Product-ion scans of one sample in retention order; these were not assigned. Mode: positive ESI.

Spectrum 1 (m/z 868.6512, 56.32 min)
850.654,19.3
819.348,3.2
810.710,100.0
809.656,24.6
808.662,15.9
805.470,3.2
778.675,3.6
727.533,7.8
685.818,4.8
683.667,58.5
603.778,6.2
590.409,7.4
584.369,8.4
518.953,2.7
506.379,8.0
502.390,6.5
357.044,3.0
183.989,5.0

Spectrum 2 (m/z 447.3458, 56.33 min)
431.056,8.1
307.164,32.2
289.734,2.9
289.083,100.0
148.964,5.7
141.072,71.4
99.087,15.7
83.069,1.3

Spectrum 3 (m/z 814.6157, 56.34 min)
673.516,5.8
651.534,1.6
187.081,1.7
186.077,13.7
185.077,23.8
184.073,100.0
164.008,2.0
125.000,3.6
120.966,1.2

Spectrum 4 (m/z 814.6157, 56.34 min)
796.692,2.0
771.522,40.4
755.555,4.3
754.428,1.2
691.600,3.5
673.551,32.9
629.622,1.2
187.026,1.8
185.964,12.2
184.988,24.8
184.006,100.0

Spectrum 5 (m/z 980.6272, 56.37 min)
963.802,9.3
962.820,81.4
936.979,9.5
921.783,10.4
898.954,10.1
816.949,9.5
815.133,12.6
786.869,11.0
713.033,18.6
625.240,10.1
619.589,12.3
551.116,13.0
503.148,42.1
429.171,100.0
355.043,44.8
354.216,15.5
340.994,26.8
281.080,60.2

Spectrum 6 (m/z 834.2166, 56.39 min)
775.560,32.4
774.561,69.7
773.528,6.9
651.562,6.3
650.651,11.8
649.612,3.7
447.105,16.5
445.107,61.6
429.100,61.5
371.113,100.0
355.062,66.8
341.007,25.7
297.160,3.6
281.058,8.9
266.971,19.9
222.953,5.3
207.016,3.7
183.999,34.8

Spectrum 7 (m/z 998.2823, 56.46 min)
980.847,18.3
979.960,34.1
963.148,100.0
961.516,9.7
938.624,6.5
787.005,7.0
775.093,6.5
593.319,8.1
568.967,10.7
519.197,12.4
503.222,52.0
445.184,10.6
429.169,37.6
371.172,35.7
370.155,72.5
355.073,37.2
341.049,9.7
281.044,26.1

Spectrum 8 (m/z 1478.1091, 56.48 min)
1420.134,9.1
944.867,8.3
917.752,60.1
787.658,7.0
786.711,12.0
761.712,20.6
760.650,15.4
758.652,8.5
749.588,6.6
748.789,11.5
745.681,100.0
744.608,53.9
735.613,41.4
734.621,43.4
733.946,15.3
719.674,22.8
718.554,21.2
692.625,7.0

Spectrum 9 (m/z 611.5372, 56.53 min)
594.837,5.6
593.642,50.3
578.107,5.6
537.552,6.1
372.171,5.1
357.104,25.4
356.081,57.9
355.078,48.4
313.218,10.7
312.329,6.8
311.312,10.4
284.256,26.5
283.250,65.0
281.141,5.9
279.257,100.0
277.220,11.9
261.202,4.8
255.208,12.4

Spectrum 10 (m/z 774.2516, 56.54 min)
756.619,4.1
732.668,1.7
731.573,100.0
651.615,8.7
650.651,3.2
649.627,5.1
633.624,12.7
632.727,2.0
604.641,2.8
509.302,4.4
491.328,2.4
445.132,1.9
390.331,15.5
386.280,8.0
385.318,4.6
371.140,1.8
185.060,1.8
184.058,23.9

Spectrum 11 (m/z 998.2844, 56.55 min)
982.123,64.8
965.312,100.0
964.064,37.2
955.705,23.4
940.873,38.5
877.870,30.6
743.857,22.8
673.601,22.6
505.140,37.2
504.095,22.2
503.213,35.8
430.132,26.2
429.145,73.7
375.283,24.6
357.124,34.5
356.076,23.9
355.115,25.6
281.071,46.1

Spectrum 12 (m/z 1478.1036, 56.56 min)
1419.219,17.2
943.731,6.7
927.923,5.6
917.819,4.7
786.771,15.5
774.755,10.9
761.489,6.7
760.643,35.4
758.672,11.3
748.765,11.0
745.665,6.0
744.641,100.0
734.772,45.3
733.822,4.8
732.682,8.9
718.669,48.6
692.708,17.6
691.667,4.2

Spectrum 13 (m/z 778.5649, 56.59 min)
761.308,1.7
760.603,52.2
759.612,2.1
637.572,17.0
416.344,1.7
394.280,55.1
393.288,100.0
392.285,69.7
391.225,4.4
390.275,76.7
389.297,27.8
388.245,3.4
387.294,26.3
386.262,33.8
385.265,18.3
295.365,1.9
294.344,1.8
184.096,2.4

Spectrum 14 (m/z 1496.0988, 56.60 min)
1437.205,16.8
944.863,4.4
919.822,5.4
918.769,4.5
886.912,3.5
859.712,4.4
776.763,15.9
775.721,19.3
762.704,70.3
761.730,100.0
760.768,64.4
750.734,7.7
749.671,15.4
748.752,11.0
736.676,39.1
735.648,85.6
734.722,44.1
603.689,3.4

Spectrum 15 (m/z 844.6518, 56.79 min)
826.719,20.4
808.672,4.3
801.870,8.9
800.590,4.1
790.919,3.2
787.571,3.5
786.721,100.0
785.736,11.2
784.818,7.1
703.625,29.6
670.144,3.2
660.265,4.4
659.641,36.7
637.320,5.2
622.108,2.4
605.618,8.2
430.397,2.6
184.124,8.1

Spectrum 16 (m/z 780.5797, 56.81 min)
762.658,40.0
761.624,2.7
721.599,24.2
720.550,1.5
639.593,7.7
597.583,4.1
396.371,2.0
395.308,6.1
394.297,8.1
393.297,8.0
392.293,46.3
391.290,100.0
390.319,80.2
389.331,16.9
388.315,2.9
387.296,3.0
386.377,1.9
184.057,5.8

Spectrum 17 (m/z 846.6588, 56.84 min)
828.754,10.3
811.601,1.1
803.542,1.1
801.978,1.0
788.703,4.9
787.608,19.1
786.851,2.1
705.648,64.0
663.670,3.8
661.757,9.1
660.839,1.1
568.406,1.0
564.391,1.7
508.481,2.5
184.840,2.1
184.021,100.0

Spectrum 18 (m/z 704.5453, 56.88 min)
341.295,12.7
340.293,19.8
339.289,11.8
315.280,5.0
314.277,8.6
313.274,5.7
268.291,2.6
267.287,6.5
266.284,5.8
185.077,11.6
184.073,100.0
135.117,3.5
125.000,6.0
121.101,3.0
109.101,4.2
97.101,3.5
96.089,2.5
95.086,6.2

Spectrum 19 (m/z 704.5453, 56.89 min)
686.566,51.2
563.551,2.5
392.262,25.7
391.277,39.5
390.266,21.6
367.090,1.8
366.248,58.7
365.282,100.0
364.287,67.4
341.277,19.6
340.261,25.5
339.274,13.9
315.271,3.7
314.336,7.4
313.254,5.1
267.335,1.6
184.972,3.1
183.993,20.6

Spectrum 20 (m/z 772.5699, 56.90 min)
754.879,1.1
729.575,7.3
713.626,8.9
712.624,5.1
648.700,1.3
632.665,2.1
631.664,100.0
630.690,13.9
629.671,10.5
603.637,6.4
186.055,2.5
185.032,7.9
184.049,39.0

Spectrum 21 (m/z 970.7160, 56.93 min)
952.768,100.0
911.678,2.8
909.115,3.2
907.805,2.3
894.899,2.5
856.979,3.1
829.878,2.4
809.949,3.1
808.747,2.8
802.737,3.2
787.728,28.1
786.807,8.3
776.698,3.1
729.702,2.9
646.810,4.4
635.676,2.7
628.604,44.4
467.332,2.3

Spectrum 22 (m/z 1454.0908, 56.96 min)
1395.178,15.1
919.819,15.4
918.964,8.0
917.912,5.2
902.716,8.0
859.806,7.9
752.879,7.0
749.796,11.6
749.066,12.9
736.735,51.6
735.720,98.0
734.715,100.0
733.800,9.0
732.955,8.1
720.688,68.9
719.698,88.2
718.683,44.6
706.667,9.8

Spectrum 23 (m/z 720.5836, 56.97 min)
702.722,1.2
675.658,1.3
579.535,2.4
551.561,1.1
482.389,1.1
481.336,1.3
480.353,4.5
479.472,4.4
478.416,1.7
186.054,10.3
185.010,23.3
184.014,100.0

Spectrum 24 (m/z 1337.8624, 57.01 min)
1320.148,100.0
1310.247,32.1
1301.909,47.8
1287.779,18.8
1045.827,58.8
1025.989,19.4
997.898,30.2
972.896,23.4
971.558,87.1
930.841,16.5
827.885,20.4
787.902,29.4
730.964,17.1
687.055,22.7
648.863,29.0
631.020,65.2
627.543,15.1
456.367,14.5

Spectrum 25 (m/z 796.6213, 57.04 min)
737.552,1.9
656.558,1.9
655.639,100.0
654.642,11.6
653.650,5.4
627.694,1.1
185.004,2.8
184.029,50.9

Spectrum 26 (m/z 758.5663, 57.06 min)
740.764,1.4
699.545,9.1
698.561,19.7
697.591,2.1
660.662,1.3
659.662,1.8
617.604,49.9
616.649,1.4
603.634,4.0
575.533,1.5
574.552,1.4
503.207,2.2
496.438,1.0
296.306,1.1
294.278,16.3
281.063,2.3
183.994,100.0

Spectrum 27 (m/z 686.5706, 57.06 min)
550.150,2.1
366.754,2.3
361.029,3.2
359.030,3.8
343.010,2.5
342.020,2.3
341.015,4.0
310.691,2.4
294.305,3.7
293.303,23.0
292.300,19.8
268.291,10.2
267.287,90.9
266.284,100.0
232.930,2.1
184.073,10.3
149.045,4.4
111.005,2.1

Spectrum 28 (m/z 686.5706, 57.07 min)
669.682,28.7
668.786,25.4
668.156,25.5
641.580,27.1
623.574,22.6
545.662,14.6
523.634,17.6
431.137,99.7
430.140,41.7
429.159,42.8
385.354,12.5
371.139,13.7
355.145,13.8
313.267,37.6
293.325,32.3
268.267,16.0
267.246,100.0
266.288,97.9

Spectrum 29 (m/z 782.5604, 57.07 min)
738.689,1.0
724.562,1.4
723.550,45.3
722.635,2.3
641.625,100.0
640.700,10.8
639.691,2.1
627.592,2.1
599.541,8.0
393.394,1.8
392.312,2.5
391.293,2.5
390.335,1.2
184.016,43.7

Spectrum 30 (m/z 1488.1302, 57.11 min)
1470.193,18.8
1429.166,15.6
1133.686,11.3
953.579,5.3
913.630,10.0
901.846,11.0
900.809,6.7
899.875,8.0
787.329,10.5
784.568,5.3
770.763,100.0
754.635,8.3
753.903,12.1
732.733,9.9
728.935,6.8
718.693,43.1
701.620,8.2
523.039,5.9

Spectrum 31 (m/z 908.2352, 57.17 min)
429.087,8.7
415.040,3.2
371.102,5.3
359.028,40.3
355.069,100.0
344.975,2.4
341.018,32.3
305.979,4.5
299.061,31.0
285.009,46.7
281.051,26.6
266.999,11.4
225.042,8.9
223.063,15.3
221.084,2.5
184.073,7.2
167.055,4.1
149.045,13.9

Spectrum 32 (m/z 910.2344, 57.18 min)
361.023,25.6
360.027,20.3
359.028,31.0
357.068,47.8
356.069,47.0
355.069,100.0
343.019,13.8
341.018,36.6
301.057,14.6
299.062,30.2
287.007,13.1
286.010,14.1
285.010,39.6
283.018,16.8
281.051,29.5
223.063,19.8
184.072,28.0
149.045,17.6

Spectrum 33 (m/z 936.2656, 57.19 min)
918.477,63.7
917.732,39.4
876.766,100.0
875.631,24.1
872.810,17.1
861.917,17.1
639.167,24.5
519.102,41.2
445.147,65.4
429.153,37.3
371.111,50.0
355.158,46.4
341.033,31.1
325.090,27.2
282.966,22.3
281.892,17.4
281.035,53.6
267.174,22.7

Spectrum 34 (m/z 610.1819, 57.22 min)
489.055,2.1
418.995,6.3
415.036,10.0
400.984,12.7
373.081,1.6
355.069,100.0
344.976,5.0
326.966,1.7
299.062,20.1
285.009,30.2
281.051,16.0
266.999,5.6
239.095,13.7
225.043,2.4
221.084,28.6
167.055,3.4
149.045,16.7
147.065,1.5

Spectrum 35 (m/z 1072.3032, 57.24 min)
1038.351,100.0
1037.541,27.7
577.044,4.8
504.166,16.0
503.095,15.0
446.129,5.8
445.161,6.9
430.066,19.5
429.134,15.2
372.021,6.0
371.097,8.6
356.079,16.4
355.050,33.7
341.933,5.2
341.020,7.9
282.054,5.8
281.058,12.8
267.028,5.3

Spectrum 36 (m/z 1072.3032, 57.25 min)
1038.002,1.8
1037.161,100.0
1035.761,6.5
1021.251,2.9
577.231,4.5
576.599,1.7
519.066,3.2
503.083,25.9
445.083,10.4
429.091,33.8
371.133,17.3
369.148,1.7
355.020,45.3
340.951,11.1
325.028,2.0
280.977,11.6
266.945,6.6
265.048,1.8

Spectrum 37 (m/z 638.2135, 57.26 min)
621.429,53.2
620.779,36.1
619.754,23.7
593.634,11.7
592.805,17.3
582.378,29.5
581.286,54.6
575.639,7.8
519.047,100.0
503.136,8.4
429.052,33.8
371.165,9.3
355.041,27.0
311.275,10.8
310.334,9.6
309.289,22.0
283.218,20.2
184.094,10.6

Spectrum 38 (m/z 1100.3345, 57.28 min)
1038.258,78.8
816.371,17.8
578.226,18.0
519.302,8.6
504.343,25.6
503.158,47.0
446.131,24.3
445.196,23.9
430.181,53.3
429.154,82.2
371.160,33.8
356.048,70.9
355.055,100.0
341.023,37.2
282.075,28.0
281.128,36.0
268.105,11.7
267.023,17.3

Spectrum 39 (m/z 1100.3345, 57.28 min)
1037.326,40.6
1036.295,3.3
1021.117,2.8
799.266,3.0
577.243,8.3
519.235,13.0
503.195,36.5
445.173,23.4
429.852,2.7
429.119,67.5
371.245,15.0
355.100,100.0
341.066,23.6
325.076,6.0
281.785,5.1
281.064,35.2
267.038,14.4
264.970,3.9

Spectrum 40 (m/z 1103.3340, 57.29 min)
1040.389,91.0
506.320,18.0
505.201,24.0
504.145,29.8
447.232,16.2
445.343,27.5
432.103,22.7
431.111,27.9
430.182,33.9
372.116,18.6
371.177,28.8
357.017,32.6
356.125,44.8
355.088,100.0
341.077,19.2
283.015,18.0
282.071,26.5
281.082,28.0

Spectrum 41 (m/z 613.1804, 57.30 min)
403.982,19.8
402.982,19.0
358.068,100.0
357.067,98.4
356.070,85.3
355.069,46.1
301.059,22.2
300.062,23.6
299.061,19.9
288.007,21.1
287.006,41.2
286.009,39.3
285.009,40.7
239.094,21.0
223.080,24.3
222.085,28.7
221.084,43.8
149.045,40.5

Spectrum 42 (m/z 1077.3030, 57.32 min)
1042.349,100.0
1041.137,9.3
803.488,8.7
507.270,5.7
506.273,11.2
505.150,8.5
504.245,9.0
447.121,5.7
432.261,7.6
431.185,14.3
429.171,6.7
372.053,7.4
358.196,7.1
357.222,12.8
356.308,6.8
355.052,13.2
283.332,6.3
281.163,7.0

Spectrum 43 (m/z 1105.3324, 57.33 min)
1042.395,100.0
1041.733,37.4
671.262,26.2
507.177,26.2
506.260,32.0
505.177,31.4
504.138,33.0
503.393,38.7
447.104,26.2
445.364,31.4
434.163,43.4
432.240,37.6
431.094,45.5
358.047,45.6
357.145,89.1
356.086,43.6
355.111,64.4
342.967,31.8

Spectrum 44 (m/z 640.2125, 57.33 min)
624.143,39.2
622.531,60.5
621.556,35.5
606.051,40.9
587.564,40.2
583.478,65.5
566.302,28.3
519.782,31.0
499.698,31.6
431.290,89.8
429.171,32.7
417.278,27.6
373.284,63.5
357.276,66.2
311.131,100.0
283.342,64.7
237.093,29.5
211.102,30.5

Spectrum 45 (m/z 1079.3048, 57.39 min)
1079.309,100.0
1044.287,3.0

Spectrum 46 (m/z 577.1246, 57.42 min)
560.526,4.2
559.688,41.0
558.706,60.6
547.725,3.6
546.725,11.8
489.115,29.9
415.061,51.9
356.087,5.4
355.131,100.0
341.101,4.2
295.201,2.8
282.258,10.1
281.046,41.9
265.242,32.8
264.260,70.3
252.312,3.3
239.243,9.7
221.093,92.8

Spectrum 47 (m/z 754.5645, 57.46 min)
736.629,36.6
614.481,1.6
613.640,70.3
394.342,61.7
393.328,100.0
392.339,69.6
391.392,3.8
390.344,6.3
389.348,2.2
366.362,5.3
365.310,9.5
364.308,8.7
363.311,16.9
362.296,26.6
361.295,15.1

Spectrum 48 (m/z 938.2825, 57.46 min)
903.437,41.6
889.894,3.5
889.236,66.2
888.227,14.4
727.532,3.3
651.241,6.5
593.117,7.1
577.249,7.0
519.238,10.0
503.166,17.9
445.119,18.1
429.150,100.0
371.167,10.5
355.095,48.2
341.144,15.5
325.019,4.0
281.098,7.6
267.049,5.0

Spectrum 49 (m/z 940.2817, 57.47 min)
905.354,85.6
904.382,18.1
891.275,100.0
890.514,16.6
683.357,10.6
652.958,14.1
447.049,12.4
431.205,42.1
430.140,57.9
429.178,73.7
373.104,30.7
371.112,10.3
357.067,23.6
356.019,24.3
355.129,60.2
282.033,9.9
281.034,15.2
266.977,10.1

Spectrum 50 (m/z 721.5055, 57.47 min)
573.929,1.4
491.935,1.2
272.089,1.1
186.077,12.3
185.077,25.6
184.073,100.0
169.815,1.1
125.000,6.4
104.106,1.7
93.857,1.1

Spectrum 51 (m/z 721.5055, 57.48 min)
705.709,3.0
704.825,4.3
679.741,2.1
677.468,5.2
663.532,13.6
662.528,2.4
660.027,1.9
607.496,3.8
581.625,3.3
579.768,1.5
538.569,4.0
483.468,2.8
481.456,2.8
364.364,2.3
187.059,2.6
186.035,16.2
185.012,41.7
184.038,100.0

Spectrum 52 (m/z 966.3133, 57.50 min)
903.378,10.9
902.754,2.1
889.330,39.4
888.326,8.4
651.024,8.4
577.305,2.7
519.090,5.0
503.218,16.0
445.253,15.2
429.099,100.0
415.240,2.7
371.198,12.5
355.142,47.2
341.091,12.9
295.245,2.1
281.078,10.3
267.116,5.9
221.178,2.0

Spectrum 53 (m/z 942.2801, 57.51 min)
942.275,20.4
923.963,15.1
907.271,100.0
893.378,91.0
892.605,15.4
882.678,25.9
784.886,13.8
599.762,12.4
521.428,11.8
505.208,27.3
447.340,17.4
433.199,44.0
431.080,74.3
357.185,11.5
355.284,25.0
343.068,22.6
268.184,17.1
252.210,13.0

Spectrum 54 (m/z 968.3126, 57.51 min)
905.350,20.4
891.301,69.8
889.812,13.0
579.151,14.1
519.205,13.6
505.080,14.0
445.185,16.6
431.164,100.0
430.216,48.7
429.218,86.9
371.109,15.2
357.193,27.9
356.131,30.4
355.172,49.0
342.930,13.5
341.101,20.6
282.309,12.3
267.060,17.5

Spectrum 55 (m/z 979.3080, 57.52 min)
961.964,27.8
960.941,100.0
919.650,60.3
899.862,23.6
898.877,29.4
813.370,30.3
772.206,25.0
736.533,22.1
717.846,27.9
712.324,66.0
698.184,37.3
695.280,28.1
654.639,22.4
593.790,23.8
589.237,22.3
498.288,47.3
418.148,26.3
353.085,42.8

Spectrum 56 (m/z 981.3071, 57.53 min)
963.737,37.2
951.818,35.9
937.548,48.8
922.388,100.0
852.659,42.1
802.386,38.8
656.740,39.5
593.115,24.3
504.154,21.6
503.131,66.7
491.650,24.0
430.239,48.1
371.425,24.0
370.226,32.4
369.123,26.9
356.024,29.5
283.280,23.8
246.207,34.8

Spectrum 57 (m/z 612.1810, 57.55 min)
420.992,8.5
417.034,11.1
402.982,14.7
357.067,100.0
356.070,35.8
355.069,61.2
301.059,12.4
299.061,15.3
287.006,20.9
286.009,9.8
285.009,29.0
283.048,10.5
281.050,12.5
239.094,15.0
223.080,13.8
222.084,8.9
221.084,34.1
149.045,28.0

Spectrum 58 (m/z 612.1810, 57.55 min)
595.171,5.0
579.148,9.4
491.157,3.5
417.222,1.6
373.186,4.8
372.159,1.4
371.217,3.1
358.155,2.2
357.077,100.0
356.093,36.6
355.104,49.0
283.046,5.9
282.113,2.5
281.074,2.0
269.147,1.1
223.113,3.1
222.139,2.3
221.047,5.9

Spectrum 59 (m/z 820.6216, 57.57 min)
777.555,4.8
776.554,10.9
761.556,8.0
760.588,22.3
759.607,1.6
680.221,1.9
679.587,66.4
678.604,8.0
510.487,1.7
184.012,100.0

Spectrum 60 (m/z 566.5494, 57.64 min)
539.242,52.4
462.145,40.8
434.449,46.8
279.796,47.9
264.269,100.0
212.788,46.0
197.946,39.1
184.073,58.1
165.055,42.6
111.037,41.7

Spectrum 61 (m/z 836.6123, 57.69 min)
818.778,1.3
778.675,6.3
777.575,15.0
776.568,39.4
775.696,4.3
738.695,1.4
653.574,1.6
652.531,6.0
651.570,64.8
552.426,1.5
524.356,2.1
355.163,1.4
185.129,1.3
184.013,100.0

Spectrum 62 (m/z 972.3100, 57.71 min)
955.281,41.6
953.998,69.8
911.833,43.1
909.509,51.5
895.241,67.6
894.070,33.1
448.097,44.8
433.227,38.5
432.152,100.0
429.674,33.5
374.208,44.4
360.009,55.0
358.969,42.4
358.220,32.8
356.999,77.4
346.020,35.5
342.997,37.2
283.214,52.0

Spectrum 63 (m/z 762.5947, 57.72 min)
744.701,1.7
703.677,1.2
663.468,11.6
295.337,1.6
185.972,6.8
184.991,19.6
184.011,100.0

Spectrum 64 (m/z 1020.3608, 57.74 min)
1002.960,59.1
1002.085,100.0
989.448,35.2
963.172,40.9
962.522,46.6
922.883,68.5
910.777,34.6
908.010,48.0
902.739,36.9
847.104,53.1
794.030,32.3
760.854,34.4
751.504,60.7
719.642,46.3
657.617,33.6
656.619,59.3
629.718,96.5
605.634,71.5

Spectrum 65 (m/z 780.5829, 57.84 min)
762.662,10.0
761.711,2.3
721.572,3.6
640.293,4.6
639.609,100.0
611.592,2.0
420.331,1.5
419.343,2.4
418.346,1.5
394.326,12.0
393.326,21.4
392.328,17.8
391.327,7.4
390.338,5.4
389.316,7.2
388.327,9.7
387.346,5.8

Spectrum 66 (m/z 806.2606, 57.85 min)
313.095,3.0
312.098,2.2
311.098,5.5
239.075,25.6
238.079,24.7
237.079,100.0
223.063,1.7
184.073,12.7
163.060,2.7

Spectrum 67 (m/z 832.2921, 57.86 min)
773.497,5.8
649.514,40.5
633.460,2.3
627.532,4.7
471.700,2.4
431.774,3.1
423.109,2.3
387.743,2.4
365.840,2.3
355.069,7.1
281.051,3.6
237.078,14.1
214.867,2.3
185.076,4.3
184.073,100.0
149.044,2.6
146.982,17.5
93.037,2.3

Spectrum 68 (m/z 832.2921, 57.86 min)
814.770,6.0
813.687,4.4
789.589,2.6
783.602,2.5
774.651,2.8
773.573,100.0
772.493,15.3
755.243,36.0
754.573,3.6
691.606,2.4
690.780,4.3
649.566,16.4
647.582,7.3
503.248,2.7
465.431,2.0
355.080,12.7
237.077,2.9
184.014,8.8

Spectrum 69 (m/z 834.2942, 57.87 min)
791.603,6.1
776.466,3.3
775.569,100.0
774.582,17.7
757.245,4.6
756.307,1.4
693.740,1.3
651.588,17.6
650.604,2.3
649.536,3.9
445.131,4.2
429.130,3.2
371.076,6.4
355.048,6.1
341.095,1.5
280.996,1.9
266.949,1.6
184.001,18.3

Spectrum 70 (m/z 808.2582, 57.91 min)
749.487,1.9
748.555,2.7
625.511,9.2
624.567,10.5
603.532,5.1
314.093,2.0
313.096,5.8
312.099,3.3
311.098,4.5
241.072,5.4
240.077,13.0
239.075,67.3
238.079,45.5
237.079,100.0
185.077,2.9
184.073,78.8
163.060,3.6
146.982,14.1

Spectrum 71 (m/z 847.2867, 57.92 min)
830.546,2.6
829.725,6.6
828.706,1.9
819.718,1.8
802.970,1.9
788.659,35.5
787.578,90.7
785.216,2.3
707.428,2.1
706.681,100.0
705.679,31.7
664.688,6.7
663.718,6.4
662.907,3.0
614.615,1.8
536.616,1.9
185.133,3.9
184.004,75.0

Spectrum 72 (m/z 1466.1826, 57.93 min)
1407.180,6.4
929.718,8.2
903.810,7.4
903.002,1.5
831.808,1.4
805.823,1.3
760.676,15.9
748.667,4.0
747.656,7.5
746.647,100.0
734.681,14.6
721.575,3.2
720.658,90.9
719.799,4.6
718.662,3.3

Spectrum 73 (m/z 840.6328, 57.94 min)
822.796,1.6
781.600,2.6
742.765,1.2
655.612,12.0
496.511,1.0
186.064,4.7
185.018,19.6
184.023,100.0

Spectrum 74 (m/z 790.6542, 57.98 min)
772.672,1.7
747.562,3.5
649.586,5.1
628.670,29.8
612.658,15.4
611.277,4.7
610.628,100.0
605.646,15.8
598.669,4.2
593.672,1.6
444.386,1.5
406.329,7.3
385.268,2.4
266.276,1.7
264.867,2.6
264.247,42.2
262.274,4.1
184.021,2.7

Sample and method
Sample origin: Mus musculus
Instrument: LTQ Orbitrap Velos Pro
Material: lung
Method: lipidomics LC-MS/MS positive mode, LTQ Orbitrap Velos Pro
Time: 7 days
Data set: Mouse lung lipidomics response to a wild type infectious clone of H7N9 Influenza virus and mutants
